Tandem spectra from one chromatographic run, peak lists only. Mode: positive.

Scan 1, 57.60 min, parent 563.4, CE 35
# mz I
548.3 11
545.1 100
544.2 29
543.0 36
528.1 22
527.0 28
518.1 11
517.2 15
507.2 13
506.3 22
505.3 94
503.9 15
499.9 15
487.5 68
475.0 51
468.9 14
459.4 16
449.3 23
448.2 16
447.4 13
445.4 12
430.5 19
429.3 47
427.0 14
417.0 14
401.3 19
389.2 19
387.2 14
371.2 22
341.1 26
331.3 22
329.1 25
319.2 14
313.3 20
291.1 17
273.4 16

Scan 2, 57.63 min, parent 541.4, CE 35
# mz I
524.5 9
523.9 17
523.0 100
521.0 16
515.8 8
505.1 18
503.2 10
501.8 6
498.2 6
497.2 9
496.0 9
494.9 7
484.2 6
483.0 6
482.1 25
480.8 6
466.1 7
465.2 13
448.2 7
447.2 14
427.0 21
425.4 6
411.3 8
405.2 9
395.3 12
385.3 6
369.1 7
367.1 11
365.1 7
348.9 13
317.0 7
309.1 9
291.1 17
283.2 6
233.1 32
175.0 18

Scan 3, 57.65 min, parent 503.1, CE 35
# mz I
485.2 23
484.3 8
467.1 5
443.4 7
415.1 32
389.1 4
366.9 5
341.1 17
298.6 11
281.1 100
264.9 5
221.2 9

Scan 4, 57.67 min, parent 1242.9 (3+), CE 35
# mz I
1815.9 40
1669.8 56
1620.6 42
1619.7 99
1586.0 39
1554.7 36
1520.6 65
1519.3 48
1510.9 41
1503.0 54
1463.8 50
1463.1 56
1437.5 69
1432.7 40
1418.9 45
1410.5 70
1393.9 35
1347.8 34
1317.5 35
1301.8 41
1260.0 48
1225.6 63
1224.6 38
1218.3 45
1206.1 44
1204.3 62
1185.4 36
1150.3 100
1145.3 35
1141.8 75
1138.6 46
1121.0 43
1108.5 34
1107.7 54
911.2 50
906.3 37

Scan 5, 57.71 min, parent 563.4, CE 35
# mz I
555.1 7
548.4 6
546.2 20
545.2 77
544.2 10
543.0 18
527.1 19
522.4 12
519.2 8
517.3 16
506.5 31
505.5 100
503.9 13
503.0 9
491.4 6
488.6 14
487.5 41
477.1 11
475.0 40
449.0 28
446.9 11
445.4 16
443.1 9
430.2 8
429.3 40
427.1 9
389.1 16
387.7 7
387.0 8
375.0 9
371.4 24
361.2 7
331.3 14
329.3 12
313.2 11
273.1 28

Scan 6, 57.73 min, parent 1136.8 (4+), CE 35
# mz I
1618.3 14
1614.8 14
1501.9 14
1488.4 16
1467.3 15
1465.2 33
1431.0 15
1358.9 14
1335.1 19
1319.5 25
1264.9 19
1218.3 14
1192.0 23
1163.8 15
1119.8 48
1118.7 29
1116.9 26
1114.0 19
1110.3 100
1101.7 17
1093.2 14
1090.0 26
1082.2 17
1055.6 24
1034.4 16
1019.7 38
990.1 24
980.0 14
978.6 21
865.4 17
777.4 24
752.5 38
711.9 16
679.0 21
671.2 25
605.2 14

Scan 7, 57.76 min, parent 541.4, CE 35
# mz I
524.2 22
523.2 100
522.4 37
521.2 20
514.5 7
513.8 7
505.9 11
505.0 22
503.1 10
501.4 7
500.2 15
497.9 9
497.0 11
495.2 22
486.5 9
483.0 10
482.0 13
480.2 8
447.2 8
445.3 12
444.7 11
427.0 19
409.0 6
407.1 9
404.9 13
395.2 16
381.4 9
368.9 9
355.0 7
349.1 29
343.3 7
339.2 7
290.9 38
289.0 9
233.1 45
175.1 29

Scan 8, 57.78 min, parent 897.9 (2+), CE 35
# mz I
1348.7 6
1331.7 7
1330.7 15
1144.3 5
1105.8 6
1088.5 5
1087.4 8
1019.4 4
1018.4 16
1003.6 5
1001.5 11
1000.4 38
887.7 5
881.2 9
880.3 47
876.8 5
873.6 6
872.5 5
871.6 5
869.2 9
866.9 4
862.2 5
854.2 4
830.6 5
818.6 4
778.5 20
777.5 100
774.3 6
760.7 7
759.6 6
731.3 4
691.5 9
690.4 30
633.4 9
448.3 6
447.3 18

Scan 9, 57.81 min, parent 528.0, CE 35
# mz I
510.8 5
510.1 28
509.2 41
508.0 5
507.1 7
499.0 4
491.7 5
486.8 5
484.2 5
481.2 4
474.1 26
469.3 6
468.5 8
445.7 4
414.2 7
412.8 4
309.3 4
266.2 13
265.0 100
232.2 5

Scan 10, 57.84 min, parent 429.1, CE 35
# mz I
411.2 9
410.2 6
358.6 7
341.0 100
319.0 8

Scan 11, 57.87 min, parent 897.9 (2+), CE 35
# mz I
1568.0 4
1348.8 10
1330.7 4
1144.5 6
1105.2 8
1087.4 6
1069.6 5
1018.5 10
1003.7 8
1001.5 7
1000.5 43
982.4 6
887.5 5
882.9 5
880.6 18
880.0 17
879.2 12
878.4 5
876.5 7
873.7 6
872.5 8
871.7 6
870.8 10
869.5 7
865.7 7
860.5 7
854.4 7
840.3 4
831.4 6
778.3 4
777.5 100
774.3 7
758.9 5
690.5 40
633.5 11
447.3 21

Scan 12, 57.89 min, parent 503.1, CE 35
# mz I
486.1 12
485.2 25
484.3 24
482.3 5
459.3 5
415.0 31
341.1 13
298.6 9
281.1 100
264.9 6
221.1 8

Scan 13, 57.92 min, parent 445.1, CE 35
# mz I
429.0 100
427.2 34
426.2 12
425.0 5
417.2 5
409.2 10
408.2 4
385.1 6
341.1 24

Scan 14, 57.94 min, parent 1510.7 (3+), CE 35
# mz I
1991.9 16
1927.7 31
1696.0 9
1493.9 11
1492.5 53
1490.4 15
1481.8 55
1479.8 31
1476.3 17
1460.3 16
1445.7 13
1395.7 35
1288.9 44
1229.8 8
1213.8 19
1208.0 11
1178.3 100
1118.5 16
1031.6 24
1027.5 13
1018.6 19
774.8 28
686.9 9

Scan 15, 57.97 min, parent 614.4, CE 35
# mz I
597.3 29
596.2 100
595.4 26
594.4 11
586.3 7
585.3 6
579.5 8
578.7 7
577.4 5
576.3 4
569.4 11
568.5 11
557.1 5
555.3 7
554.3 5
552.4 4
550.5 5
543.6 5
542.6 5
526.3 5
511.9 4
499.6 6
497.3 4
477.2 7
458.7 5
442.1 5
424.0 6
419.9 5
377.4 6
375.3 6
254.9 4

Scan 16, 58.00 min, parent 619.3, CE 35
# mz I
602.3 7
601.4 23
600.6 17
583.0 7
582.3 6
575.4 9
557.1 4
530.8 4
499.4 6
457.4 100
403.3 6

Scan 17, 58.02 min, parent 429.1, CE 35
# mz I
411.3 12
410.2 9
370.4 10
358.6 11
341.0 100

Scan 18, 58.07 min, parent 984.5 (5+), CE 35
# mz I
1336.0 4
1243.9 6
1242.7 100
1236.9 7
1199.5 4
1193.5 8
1155.9 5
1113.3 10
1112.6 6
1080.1 14
1076.8 5
1045.3 9
1013.4 15
969.9 4
968.2 6
967.4 12
966.4 18
946.1 7
938.0 6
932.4 36
928.1 5
911.2 4
905.1 5
890.9 5
745.7 5
641.7 5
588.3 6
535.3 5

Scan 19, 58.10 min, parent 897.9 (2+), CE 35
# mz I
1349.5 5
1348.5 7
1331.6 6
1330.6 12
1144.5 5
1105.4 7
1088.5 6
1087.6 13
1070.4 5
1069.5 4
1019.5 7
1018.4 10
1004.8 5
1003.8 11
1001.5 17
1000.5 36
990.5 4
982.4 8
887.5 7
884.1 6
881.1 11
880.3 38
873.6 8
872.5 6
871.3 5
869.6 7
778.5 27
777.4 100
775.4 5
774.4 8
759.5 6
691.6 7
690.4 35
633.4 16
447.2 24

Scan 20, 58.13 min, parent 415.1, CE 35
# mz I
399.1 7
397.3 41
396.2 90
395.2 7
387.2 6
386.2 8
379.3 5
369.2 6
344.6 14
327.0 100
312.3 6
227.1 6
220.1 5
219.2 11

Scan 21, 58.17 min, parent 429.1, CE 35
# mz I
411.3 18
410.4 22
385.3 5
358.6 11
341.2 100
318.9 7

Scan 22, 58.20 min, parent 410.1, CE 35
# mz I
393.3 14
392.3 100
391.2 93
390.3 16
382.3 15
381.3 19
380.2 6
374.2 13
373.3 9
371.3 7
369.2 9
367.6 7
366.3 11
365.3 14
364.3 13
363.2 9
362.3 7
354.3 6
353.4 10
351.1 7
350.3 8
349.3 15
335.0 6
307.1 6
293.3 6
292.5 6
282.0 6
279.3 7
277.3 8
257.2 8
248.9 6
237.1 8
222.2 8
207.2 11
193.1 15
154.9 7

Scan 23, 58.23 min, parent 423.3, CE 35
# mz I
240.2 100

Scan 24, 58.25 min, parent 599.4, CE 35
# mz I
590.1 8
587.2 5
582.2 25
581.3 83
580.4 23
579.3 15
572.1 10
564.0 9
563.2 16
561.2 8
559.3 7
556.4 7
555.4 8
554.4 6
553.3 9
552.6 6
541.4 62
540.8 6
539.1 9
517.1 6
486.7 5
483.2 11
465.1 21
442.4 6
425.3 16
407.2 22
406.4 12
367.1 14
349.1 75
348.4 11
309.3 20
290.8 100
233.3 33
232.6 70
230.7 9
175.0 45

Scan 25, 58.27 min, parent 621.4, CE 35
# mz I
621.5 8
604.5 8
603.4 34
602.3 9
564.4 16
563.5 100
546.4 17
545.4 77
506.5 8
505.5 41
504.8 6
503.4 16
488.4 14
487.4 64
448.3 6
447.3 31
446.5 10
445.3 22
430.4 5
429.3 43
390.3 5
389.3 32
388.6 5
387.3 21
371.4 19
331.1 30
329.3 15
313.3 12
273.1 16
255.2 4
213.2 4

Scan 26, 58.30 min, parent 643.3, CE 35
# mz I
627.7 15
626.4 16
625.4 75
624.6 89
623.9 60
622.9 20
615.3 9
614.4 11
612.0 12
608.4 8
607.2 19
606.5 17
600.6 10
598.3 23
597.2 9
590.1 13
581.3 22
580.1 100
569.5 9
568.4 10
562.2 17
552.7 8
539.3 9
535.2 13
533.2 10
525.4 11
524.7 15
508.4 10
471.3 9
450.7 8
438.4 8
437.3 12
402.5 12
367.0 20
348.2 8
277.0 11

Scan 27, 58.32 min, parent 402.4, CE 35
# mz I
402.3 6
388.3 7
387.0 86
386.2 42
385.3 57
384.2 100
383.3 42
382.0 13
375.3 7
374.2 18
369.9 6
367.3 19
366.1 13
363.2 9
361.0 6
360.1 7
359.1 13
357.3 12
355.2 10
351.1 10
346.3 14
345.4 10
339.4 6
331.3 19
328.4 7
322.3 7
316.3 8
300.6 6
283.3 17
249.2 6
235.2 6
227.3 8
214.1 7
207.0 6
198.3 6
175.1 6

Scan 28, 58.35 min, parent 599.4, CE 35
# mz I
581.3 6
580.7 7
541.2 12
523.1 5
465.0 16
425.1 7
407.1 32
406.0 5
367.2 10
348.9 62
348.0 6
309.1 16
291.1 78
290.3 12
251.2 6
232.9 100
231.0 9
174.9 41

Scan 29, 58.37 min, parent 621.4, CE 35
# mz I
621.6 11
604.5 10
603.4 30
564.4 15
563.4 76
561.5 6
546.4 18
545.5 100
506.5 7
505.4 21
503.4 24
488.5 14
487.3 98
447.5 34
446.3 6
445.4 32
430.2 9
429.3 62
389.4 45
387.5 24
371.2 36
332.3 4
331.2 43
330.6 4
329.3 14
313.3 10
273.1 20
271.3 7
213.2 6

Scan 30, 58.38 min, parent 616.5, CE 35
# mz I
599.4 100
598.7 23
407.1 6
349.0 9
291.0 10
233.0 10

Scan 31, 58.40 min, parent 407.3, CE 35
# mz I
390.6 14
389.3 100
388.4 80
387.2 16
380.3 7
379.2 30
376.4 70
371.3 22
365.3 7
364.1 8
363.3 11
362.5 12
361.4 8
360.5 9
351.2 21
349.5 10
348.8 17
347.2 12
346.2 8
344.2 8
335.4 10
333.4 11
319.2 8
297.1 6
291.3 9
290.5 12
234.0 7
233.1 26
217.1 6
215.1 11
201.1 11
195.1 12
175.1 21
174.4 7
159.0 7
157.0 14

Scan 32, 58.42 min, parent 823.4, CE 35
# mz I
823.3 8
806.2 38
805.2 100
804.4 45
787.4 5
784.5 8
779.5 7
778.6 17
777.3 18
776.0 12
770.5 7
769.3 14
765.4 15
764.1 6
756.8 10
751.6 5
746.0 6
739.2 19
722.2 7
714.3 10
679.6 59
668.9 10
667.5 8
651.2 6
639.0 7
620.1 7
578.3 9
543.3 6
541.4 7
511.2 10
448.5 6
443.4 5
413.2 6
402.4 6
376.4 11
276.5 7

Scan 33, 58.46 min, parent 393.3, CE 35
# mz I
376.3 100

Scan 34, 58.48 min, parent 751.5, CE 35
# mz I
376.3 100

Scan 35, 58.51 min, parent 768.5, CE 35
# mz I
751.3 10
750.3 100
748.9 18
741.2 6
740.2 5
736.6 5
733.4 14
732.4 18
727.3 5
724.6 12
723.6 6
722.3 4
721.1 6
713.4 10
709.8 13
707.5 9
702.4 4
633.7 9
632.4 7
621.3 5
614.4 4
603.0 5
594.7 4
561.3 6
542.4 4
526.1 4
493.5 8
458.3 5
376.4 11

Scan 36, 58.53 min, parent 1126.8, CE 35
# mz I
1108.7 100
1091.5 7
1090.1 5
1088.9 16
1080.6 21
1068.3 9
1065.7 8
1054.0 55
1044.4 14
1043.2 11
999.5 5
959.7 12
938.2 45
923.6 5
846.9 12
810.6 8
781.6 13
730.3 6
701.6 10
582.3 13
503.1 6
498.1 11

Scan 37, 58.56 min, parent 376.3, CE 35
# mz I
358.2 16
302.3 100
293.4 60
292.5 17
275.2 7
209.2 19

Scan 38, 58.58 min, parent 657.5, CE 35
# mz I
639.2 13
599.4 12
581.1 8
523.2 11
483.3 6
465.1 23
425.1 6
407.1 38
406.2 6
367.2 11
349.1 54
348.3 16
309.3 9
291.0 81
290.2 9
232.9 100
230.9 7

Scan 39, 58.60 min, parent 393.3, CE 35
# mz I
376.3 100
375.2 7

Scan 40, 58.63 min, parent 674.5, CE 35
# mz I
657.2 100
407.1 6
349.0 8
291.1 7
233.0 7

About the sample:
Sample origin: Homo sapiens
Acquired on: Thermo LTQ XL
Run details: treatment: exercise on treadmill; method: gel loaded with 2ug_Protein; material: sweat; fraction: gel slice A; chromatography: Reversed phase; Easy-Spray PepMap 50µm x 150µm, 100Å, 2µm
Title: The in-gel proteomic characterization of exercise-induced sweat - (part III)
